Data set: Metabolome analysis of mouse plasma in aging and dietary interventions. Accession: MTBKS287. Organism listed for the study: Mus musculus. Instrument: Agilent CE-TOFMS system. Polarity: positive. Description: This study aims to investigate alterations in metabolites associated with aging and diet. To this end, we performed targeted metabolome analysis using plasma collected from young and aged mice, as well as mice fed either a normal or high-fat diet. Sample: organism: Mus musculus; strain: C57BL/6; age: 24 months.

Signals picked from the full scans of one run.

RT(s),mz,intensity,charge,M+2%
1746,165.015,2.6e3,-,-
1748,67.436,2.4e3,-,-
1749,162.990,4.3e3,-,-
1750,66.479,5.3e3,-,-
1750,165.008,2.6e3,-,-
1750,64.858,2.4e3,-,-
1750,64.914,2.3e3,-,-
1751,66.644,4.5e3,-,-
1752,68.020,3.7e3,-,-
1752,64.980,2.6e3,-,-
1752,251.080,2.3e3,-,-
1753,311.254,4.8e3,-,-
1754,101.013,2.6e3,-,-
1755,67.446,2.3e3,-,-
1756,83.149,2.4e3,-,-
1756,197.229,2.4e3,-,-
1756,97.216,2.3e3,-,-
1757,66.160,1.3e4,-,-
1759,66.921,3.5e3,-,-
1759,125.039,3.3e3,-,-
1759,385.298,2.3e3,-,-
1760,55.037,1.0e4,-,-
1760,66.577,4.7e3,-,-
1760,101.009,2.4e3,-,-
1760,182.032,3.2e3,-,-
1760,165.008,2.6e3,-,-
1761,66.253,7.6e3,-,-
1761,116.986,4.4e3,-,-
1762,251.073,2.6e3,-,-
1762,66.028,8.7e3,-,-
1762,68.024,4.0e3,-,-
1762,83.149,2.5e3,-,-
1764,385.290,2.7e3,-,-
1764,64.867,2.3e3,-,-
1765,267.228,2.6e3,-,-
1766,66.512,4.9e3,-,-
1766,297.239,3.0e3,-,-
1767,182.033,3.0e3,-,-
1767,165.015,2.7e3,-,-
1767,164.984,2.2e3,-,-
1768,66.959,3.3e3,-,-
1768,66.160,1.3e4,-,-
1769,66.230,8.3e3,-,-
1770,66.737,4.2e3,-,-
1770,117.010,2.9e3,-,-
1771,67.021,3.0e3,-,-
1772,66.568,4.8e3,-,-
1774,129.033,1.0e4,-,-
1774,107.069,3.6e3,-,-
1774,66.634,4.3e3,-,-
1774,64.933,2.3e3,-,-
1775,385.298,2.6e3,-,-
1775,267.234,2.3e3,-,-
1776,66.418,5.9e3,-,-
1776,64.019,2.9e3,-,-
1776,64.979,2.6e3,-,-
1776,182.038,2.8e3,-,-
1776,101.013,2.4e3,-,-
1778,385.291,2.7e3,-,-
1778,223.108,2.3e3,-,-
1778,65.958,9.3e3,-,-
1778,165.008,2.8e3,-,-
1779,67.025,3.0e3,-,-
1779,83.149,2.6e3,-,-
1780,162.995,3.4e3,-,-
1781,101.009,2.8e3,-,-
1782,66.794,3.7e3,-,-
1784,116.996,5.8e3,-,-
1784,67.228,2.8e3,-,-
1784,164.985,2.4e3,-,-
1785,67.380,2.4e3,-,-
1786,68.019,4.2e3,-,-
1786,97.202,2.4e3,-,-
1786,93.051,3.6e3,-,-
1786,67.408,2.4e3,-,-
1787,66.253,7.5e3,-,-
1788,66.029,8.6e3,-,-
1788,68.021,3.8e3,-,-
1789,66.540,5.0e3,-,-
1789,311.260,4.2e3,-,-
1790,129.029,9.4e3,-,-
1790,55.037,1.0e4,-,-
1790,425.219,6.8e3,-,-
1790,66.907,3.3e3,-,-
1790,67.002,3.1e3,-,-
1790,182.038,2.9e3,-,-
1792,297.245,2.8e3,-,-
1792,67.299,2.6e3,-,-
1792,267.234,2.4e3,-,-
1792,66.160,1.3e4,-,-
1792,97.211,2.3e3,-,-
1793,66.182,1.3e4,-,-
1793,68.072,2.5e3,-,-
1794,87.081,2.7e3,-,-
1796,116.986,5.5e3,-,-
1796,117.007,3.0e3,-,-
1797,66.427,5.7e3,-,-
1797,151.094,5.1e3,-,-
1798,97.172,3.8e3,-,-
1798,65.930,9.7e3,-,-
1798,67.450,2.4e3,-,-
1800,385.298,2.4e3,-,-
1802,68.022,4.1e3,-,-
1804,66.926,3.3e3,-,-
1805,129.029,1.0e4,-,-
1805,83.149,2.7e3,-,-
1805,51.106,2.4e3,-,-
1806,66.024,8.7e3,-,-
1806,457.352,2.9e3,-,-
1806,251.073,2.8e3,-,-
1806,97.216,2.4e3,-,-
1806,107.072,4.0e3,-,-
1806,67.276,2.7e3,-,-
1808,68.018,4.1e3,-,-
1808,487.359,2.6e3,-,-
1808,297.238,2.6e3,-,-
1809,65.968,9.1e3,-,-
1809,116.996,6.3e3,-,-
1809,162.991,5.0e3,-,-
1809,135.028,4.0e3,-,-
1809,84.962,3.3e3,-,-
1810,66.182,1.3e4,-,-
1811,425.213,6.1e3,-,-
1813,487.358,2.9e3,-,-
1813,182.038,2.6e3,-,-
1814,297.245,2.6e3,-,-
1814,67.432,2.4e3,-,-
1815,73.064,6.3e3,-,-
1816,68.021,4.2e3,-,-
1816,385.291,2.5e3,-,-
1818,64.020,2.7e3,-,-
1818,66.903,3.6e3,-,-
1818,297.238,3.2e3,-,-
1818,67.389,2.4e3,-,-
1819,66.277,7.3e3,-,-
1819,66.686,4.2e3,-,-
1819,93.050,3.7e3,-,-
1820,68.068,2.5e3,-,-
1821,129.033,1.1e4,-,-
1821,67.025,3.3e3,-,-
1823,64.956,2.4e3,-,-
1824,107.069,3.9e3,-,-
1824,93.053,3.6e3,-,-
1824,67.313,2.6e3,-,-
1824,267.228,2.4e3,-,-
1826,66.474,5.3e3,-,-
1826,68.024,4.0e3,-,-
1827,66.160,1.3e4,-,-
1827,385.291,2.6e3,1,-
1828,66.451,5.4e3,-,-
1828,116.986,4.6e3,-,-
1830,66.926,3.5e3,-,-
1830,66.841,3.5e3,-,-
1830,64.904,2.5e3,-,-
1832,66.747,4.0e3,-,-
1834,66.196,9.4e3,-,-
1835,162.991,4.5e3,-,-
1836,162.995,3.9e3,-,-
1836,84.959,2.6e3,-,-
1836,66.455,5.3e3,-,-
1836,201.111,2.5e3,-,-
1838,165.008,2.7e3,-,-
1838,67.399,2.4e3,-,-
1839,66.559,4.6e3,-,-
1840,129.029,1.0e4,-,-
1840,93.050,3.6e3,-,-
1841,297.245,2.7e3,-,-
1841,67.294,2.6e3,-,-
1842,457.345,2.6e3,-,-
1843,55.037,1.0e4,-,-
1843,165.015,2.5e3,-,-
1843,97.202,2.4e3,-,-
1844,84.963,2.4e3,-,-
1844,107.069,3.4e3,-,-
1844,87.081,2.6e3,-,-
1845,83.149,2.6e3,-,-
1846,413.323,3.7e3,-,-
1846,93.053,3.6e3,-,-
1846,65.967,9.2e3,-,-
1846,116.986,4.5e3,-,-
1846,66.992,3.2e3,-,-
1848,117.008,2.7e3,-,-
1848,297.239,2.7e3,-,-
1849,116.996,4.7e3,-,-
1849,67.021,3.1e3,-,-
1850,66.029,8.5e3,-,-
1850,68.021,4.0e3,-,-
1850,129.033,1.0e4,-,-
1850,66.005,9.0e3,-,-
1850,107.069,3.4e3,-,-
1851,297.245,2.7e3,-,-
1851,385.291,2.6e3,1,-
1854,162.990,4.1e3,-,-
1854,66.371,6.3e3,-,-
1856,65.845,1.2e4,-,-
1856,66.578,4.9e3,-,-
1856,66.846,3.7e3,-,-
1856,203.078,3.0e3,-,-
1856,66.653,4.5e3,-,-
1856,68.070,2.9e3,-,-
1857,67.021,3.2e3,-,-
1858,66.992,3.3e3,-,-
1860,267.228,2.3e3,-,-
1860,67.219,2.9e3,-,-
1861,65.986,9.1e3,-,-
1861,67.332,2.6e3,-,-
1861,101.012,2.6e3,-,-
1862,135.024,4.4e3,-,-
1862,84.962,3.2e3,-,-
1862,162.990,4.9e3,-,-
1863,153.035,8.3e3,-,-
1863,137.032,2.7e3,-,-
1864,66.028,8.5e3,-,-
1865,297.239,2.6e3,-,-
1866,66.385,6.1e3,-,-
1867,67.030,3.2e3,-,-
1867,87.081,2.4e3,-,-
1868,97.172,3.6e3,-,-
1869,66.789,3.7e3,-,-
1870,311.254,4.7e3,-,-
1870,101.009,2.7e3,-,-
1870,165.015,2.7e3,-,-
1870,65.864,1.1e4,-,-
1870,66.375,6.1e3,-,-
1870,67.162,3.4e3,-,-
1870,66.907,3.2e3,-,-
1870,182.033,3.2e3,-,-
1872,129.029,1.0e4,-,-
1872,68.998,5.9e3,-,-
1872,68.080,2.9e3,-,-
1872,64.020,2.5e3,-,-
1874,66.024,8.4e3,-,-
1874,66.785,3.7e3,-,-
1876,66.888,3.5e3,-,-
1876,66.601,4.6e3,-,-
1877,297.245,2.6e3,-,-
1878,425.219,6.8e3,-,-
1878,68.023,3.8e3,-,-
1878,93.051,3.7e3,-,-
1878,116.996,5.4e3,-,-
1880,66.160,1.3e4,-,-
1880,66.747,3.9e3,-,-
1880,68.019,4.1e3,-,-
1880,107.069,3.6e3,-,-
1881,67.025,3.1e3,-,-
1882,66.361,6.2e3,-,-
1884,83.149,2.7e3,-,-
1884,107.073,3.6e3,-,-
1887,66.950,3.3e3,-,-
1888,84.962,2.3e3,-,-
1888,101.009,2.9e3,-,-
1890,66.230,8.2e3,-,-
1890,64.979,2.9e3,-,-
1892,66.568,4.8e3,-,-
1892,67.332,2.5e3,-,-
1893,66.310,7.1e3,-,-
1893,425.212,6.6e3,1,-
1893,66.389,6.1e3,-,-
1893,66.493,5.3e3,-,-
1893,97.212,2.5e3,-,-
1893,385.290,2.4e3,-,-
1894,66.690,4.4e3,-,-
1894,64.933,2.4e3,-,-
1895,66.352,6.6e3,-,-
1895,117.010,2.9e3,-,-
1896,51.106,2.4e3,-,-
1896,67.465,2.3e3,-,-
1898,429.319,2.3e3,-,-
1899,67.162,3.5e3,-,-
1899,83.149,2.6e3,-,-
1900,66.596,4.6e3,-,-
1900,64.019,2.8e3,-,-
1900,66.253,7.8e3,-,-
1901,101.009,2.7e3,-,-
1902,385.290,2.7e3,-,-
1902,66.568,4.6e3,-,-
1902,66.662,4.2e3,-,-
1904,84.962,3.4e3,-,-
1904,223.102,2.5e3,-,-
1904,311.260,4.4e3,-,-
1904,97.202,2.4e3,-,-
1905,165.008,3.0e3,-,-
1905,267.228,2.5e3,-,-
1905,67.436,2.4e3,-,-
1906,129.033,1.1e4,-,-
1906,66.342,6.6e3,-,-
1907,116.986,4.4e3,-,-
1907,251.073,3.0e3,-,-
1908,55.037,1.0e4,-,-
1908,97.211,2.4e3,-,-
1910,67.171,3.3e3,-,-
1911,297.238,2.8e3,-,-
1912,182.033,3.2e3,-,-
1912,101.013,2.5e3,-,-
1912,203.084,2.4e3,-,-
1912,93.051,3.8e3,-,-
1912,101.009,2.4e3,-,-
1914,66.160,1.3e4,-,-
1914,68.022,3.9e3,-,-
1914,162.995,3.5e3,-,-
1914,67.465,2.3e3,-,-
1914,66.455,5.8e3,-,-
1914,67.021,3.3e3,-,-
1915,66.019,8.6e3,-,-
1915,107.072,3.8e3,-,-
1916,66.258,7.7e3,-,-
1916,183.211,2.3e3,-,-
1916,66.733,4.1e3,-,-
1916,67.162,3.5e3,-,-
1916,67.271,2.6e3,-,-
1917,297.245,2.5e3,-,-
1918,83.149,2.8e3,-,-
1919,66.182,1.2e4,-,-
1919,311.254,4.5e3,-,-
1919,117.010,2.6e3,-,-
1920,68.021,3.8e3,-,-
1920,68.071,2.4e3,-,-
1920,65.986,9.1e3,-,-
1920,182.038,2.9e3,-,-
1921,385.297,2.3e3,-,-
1922,355.281,6.4e3,-,-
1922,66.422,5.6e3,-,-
1922,487.358,3.1e3,-,-
1922,67.238,2.9e3,-,-
1922,165.015,2.7e3,-,-
1923,182.032,2.9e3,-,-
1923,267.228,2.3e3,-,-
1926,116.996,5.3e3,-,-
1926,311.260,4.0e3,-,-
1926,67.275,2.7e3,-,-
1927,129.029,1.0e4,-,-
1927,182.038,2.6e3,-,-
1928,66.582,4.7e3,-,-
1928,59.050,2.6e3,-,-
1928,203.078,3.0e3,-,-
1928,385.290,2.6e3,-,-
1929,66.347,6.4e3,-,-
1929,101.009,2.5e3,-,-
1930,97.211,2.4e3,-,-
1930,129.033,9.3e3,-,-
1930,93.049,3.6e3,-,-
1932,165.008,2.7e3,-,-
1933,107.069,3.5e3,-,-
1934,67.294,2.8e3,-,-
1934,223.108,2.3e3,-,-
1935,66.479,5.5e3,-,-
1935,87.081,2.7e3,-,-
1936,66.024,9.2e3,-,-
1936,182.032,2.7e3,-,-
1936,67.271,2.7e3,-,-
1938,93.052,3.3e3,-,-
1938,68.073,2.5e3,-,-
1938,67.025,3.4e3,-,-
1939,67.238,2.9e3,-,-
1940,297.245,2.6e3,-,-
1940,201.112,2.6e3,-,-
1941,101.009,2.6e3,-,-
1942,487.358,3.3e3,-,-
1943,107.072,3.4e3,-,-
1943,137.032,2.4e3,-,-
1944,66.258,7.5e3,-,-
1944,66.568,4.8e3,-,-
1944,83.149,2.5e3,-,-
1944,67.342,2.4e3,-,-
1945,355.287,5.3e3,-,-
1945,267.234,2.3e3,-,-
1945,64.895,2.3e3,-,-
1946,162.995,3.8e3,-,-
1946,93.050,3.5e3,-,-
1946,267.228,2.3e3,-,-
1946,68.014,3.6e3,-,-
1946,297.245,2.7e3,-,-
1947,297.238,2.7e3,-,-
1948,65.902,1.0e4,-,-
1950,182.033,3.3e3,-,-
1950,251.073,2.7e3,-,-
1951,162.990,3.9e3,-,-
1951,66.841,3.6e3,-,-
1951,101.009,2.8e3,-,-
1952,64.020,2.8e3,-,-
1952,93.053,4.0e3,-,-
1953,66.526,5.0e3,-,-
1954,162.995,3.6e3,-,-
1954,164.984,2.3e3,-,-
1955,182.038,2.7e3,-,-
1956,129.029,9.5e3,-,-
1956,413.323,4.0e3,-,-
1956,385.291,2.6e3,-,-
1957,68.020,4.1e3,-,-
1958,66.160,1.3e4,-,-
1958,64.951,2.4e3,-,-
1958,66.926,3.3e3,-,-
1959,487.358,2.9e3,-,-
1959,67.370,2.5e3,-,-
1960,65.921,9.7e3,-,-
1960,66.493,5.2e3,-,-
1960,165.007,2.5e3,-,-
1960,116.996,5.1e3,-,-
1960,107.069,3.9e3,-,-
1960,182.032,3.2e3,-,-
